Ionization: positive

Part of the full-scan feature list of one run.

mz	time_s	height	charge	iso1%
412.913	42	9.6e1	-	-
255.940	42	9.4e1	-	-
223.982	43	6.1e2	-	-
182.956	43	5.4e2	-	-
640.869	43	5.1e2	-	-
638.867	43	4.3e2	-	-
669.822	43	4.0e2	-	-
200.968	43	3.8e2	-	-
639.869	43	3.7e2	-	-
111.005	43	3.6e2	-	-
670.822	43	3.0e2	-	-
382.919	43	2.8e2	-	-
413.875	43	2.8e2	-	-
672.819	43	2.6e2	-	-
225.982	43	2.5e2	-	-
224.985	43	2.2e2	-	-
384.920	43	2.1e2	-	-
673.817	43	1.9e2	-	-
128.017	43	1.5e2	-	-
202.967	43	1.4e2	1	20
410.915	43	1.3e2	-	-
385.909	43	1.3e2	-	-
526.893	43	1.2e2	-	-
524.894	43	1.1e2	-	-
525.893	43	9.0e1	-	-
481.849	43	8.9e1	-	-
641.866	43	4.0e2	-	-
671.824	43	3.7e2	-	-
112.003	43	3.4e2	1	5
140.958	43	3.4e2	-	-
642.863	43	3.1e2	-	-
184.956	43	2.2e2	-	-
183.959	43	2.0e2	-	-
643.856	43	1.9e2	-	-
268.942	43	1.9e2	-	-
114.985	43	1.8e2	-	-
383.924	43	1.6e2	-	-
414.875	43	1.6e2	-	-
700.779	43	1.4e2	-	-
151.033	43	1.4e2	-	-
415.869	43	1.4e2	-	-
444.824	43	1.2e2	-	-
702.782	43	1.2e2	1	64
644.849	43	1.1e2	-	-
701.778	43	1.1e2	-	-
269.944	43	1.1e2	-	-
214.912	43	9.6e1	-	-
299.895	44	1.5e2	-	-
231.921	44	1.3e2	-	-
112.966	44	1.3e2	-	-
201.970	44	1.2e2	-	-
270.942	44	9.9e1	-	-
441.866	44	9.9e1	1	48
555.848	44	9.4e1	-	-
612.872	44	9.1e1	-	-
109.995	44	7.9e2	-	-
254.936	44	3.4e2	-	-
322.859	46	5.0e2	-	-
274.869	47	3.1e2	-	-
526.747	47	2.9e2	-	-
632.638	47	3.7e2	-	-
634.635	47	2.1e2	-	-
800.556	47	1.8e2	-	-
290.839	48	2.9e3	-	-
206.876	48	1.7e3	-	-
292.841	48	1.0e3	-	-
122.920	48	1.0e3	-	-
542.717	48	7.6e2	-	-
458.759	48	6.6e2	-	-
208.880	48	5.7e2	-	-
544.716	48	3.7e2	-	-
460.759	48	3.4e2	-	-
124.921	48	2.3e2	-	-
294.840	48	1.4e2	-	-
626.677	48	1.4e2	-	-
546.714	48	1.0e2	-	-
112.893	49	6.4e2	-	-
114.892	49	3.2e2	-	-
222.985	49	3.4e2	-	-
204.866	49	2.9e2	-	-
175.114	50	2.1e2	-	-
222.025	50	2.1e2	-	-
185.029	50	3.8e2	-	-
171.013	50	1.9e2	-	-
296.059	50	1.3e2	-	-
148.053	51	6.0e2	1	12
130.043	51	4.8e2	-	-
102.052	51	1.4e2	-	-
258.106	51	1.4e2	-	-
174.889	51	1.2e2	-	-
147.072	52	3.0e2	-	-
215.014	52	2.6e2	-	-
104.067	52	1.7e2	-	-
252.972	52	1.6e2	-	-
219.022	52	1.7e2	-	-
293.057	54	6.1e2	-	-
138.050	54	3.6e2	-	-
116.063	55	5.2e2	1	10
247.040	55	1.0e2	-	-
543.120	55	1.0e3	1	23
276.114	55	5.2e2	-	-
490.167	55	4.0e2	-	-
489.180	55	2.4e2	-	-
348.060	56	9.8e2	1	16
127.035	56	2.0e2	-	-
503.200	56	1.6e2	1	27
707.197	56	1.3e2	-	-
123.053	56	1.3e2	-	-
145.046	56	1.2e2	-	-
325.032	56	1.2e2	-	-
514.120	56	9.2e1	-	-
673.165	56	9.0e1	-	-
381.057	56	3.6e3	-	-
382.068	56	1.2e3	-	-
723.179	56	5.4e2	-	-
365.097	56	5.1e2	1	18
484.107	56	1.4e2	-	-
1066.294	56	9.9e1	-	-
725.183	56	9.3e1	-	-
383.070	57	9.1e2	1	19
613.150	57	1.1e2	-	-
1139.227	57	9.2e1	-	-
460.193	57	4.7e2	-	-
277.027	57	2.3e2	-	-
797.113	57	1.5e2	1	34
859.107	57	1.1e2	-	-
264.017	57	8.8e1	-	-
130.047	58	1.0e2	-	-
623.045	59	1.7e2	-	-
242.983	59	5.9e2	-	-
280.941	59	1.5e2	-	-
543.121	73	9.1e1	-	-
276.116	74	8.9e1	-	-
118.082	79	2.8e2	-	-
348.059	80	1.1e3	1	16
277.028	80	1.6e2	-	-
146.088	80	8.9e1	-	-
364.058	81	8.9e1	-	-
381.073	81	2.0e2	-	-
133.029	86	8.8e1	-	-
150.055	87	1.3e2	1	12
242.984	89	2.8e2	1	8
169.008	90	2.6e2	-	-
440.972	91	9.1e1	1	16
393.973	91	3.6e2	1	14
437.965	91	3.0e2	-	-
129.014	91	2.8e2	-	-
438.971	91	2.8e2	-	-
138.998	91	2.8e2	1	10
111.004	91	1.0e2	-	-
230.985	92	1.2e2	-	-
337.083	93	2.3e2	2	32
123.039	108	4.0e2	-	-
322.075	109	5.3e2	1	20
643.155	109	5.3e2	1	30
322.581	109	1.6e2	2	65
644.153	109	1.4e2	-	-
514.115	109	1.3e2	-	-
332.126	110	3.2e2	-	-
229.150	111	1.1e2	-	-
113.032	111	9.7e1	-	-
613.145	113	5.6e2	1	35
101.021	113	1.6e2	-	-
484.103	113	1.5e2	-	-
182.071	113	7.6e2	-	-
613.142	113	6.7e2	1	30
165.047	113	4.9e2	1	17
307.070	113	4.7e2	2	32
136.070	113	2.8e2	-	-
308.076	113	1.5e2	-	-
147.040	113	1.3e2	-	-
348.063	117	2.9e2	-	-
132.093	118	5.4e2	-	-
269.100	119	4.4e2	-	-
136.057	119	3.5e2	-	-
132.091	123	6.7e2	-	-
152.052	123	1.2e2	-	-
133.102	123	1.1e2	-	-
346.107	127	1.7e2	1	22
229.150	130	1.6e2	-	-
261.141	131	1.0e2	-	-
160.070	135	1.6e2	-	-
160.072	136	1.6e2	-	-
538.113	138	8.8e1	-	-
247.123	148	1.4e2	-	-
120.068	153	8.0e2	-	-
167.086	153	2.9e2	1	12
121.080	153	2.1e2	-	-
131.046	153	1.4e2	-	-
368.091	156	9.3e1	-	-
384.108	159	2.1e2	1	27
281.142	160	1.4e2	1	19
404.137	162	1.1e2	-	-
308.085	162	1.0e2	-	-
259.039	170	1.1e2	-	-
203.136	171	1.1e2	-	-
219.046	171	1.7e2	-	-
203.131	171	1.2e2	-	-
235.140	174	1.0e2	-	-
363.155	175	1.2e2	-	-
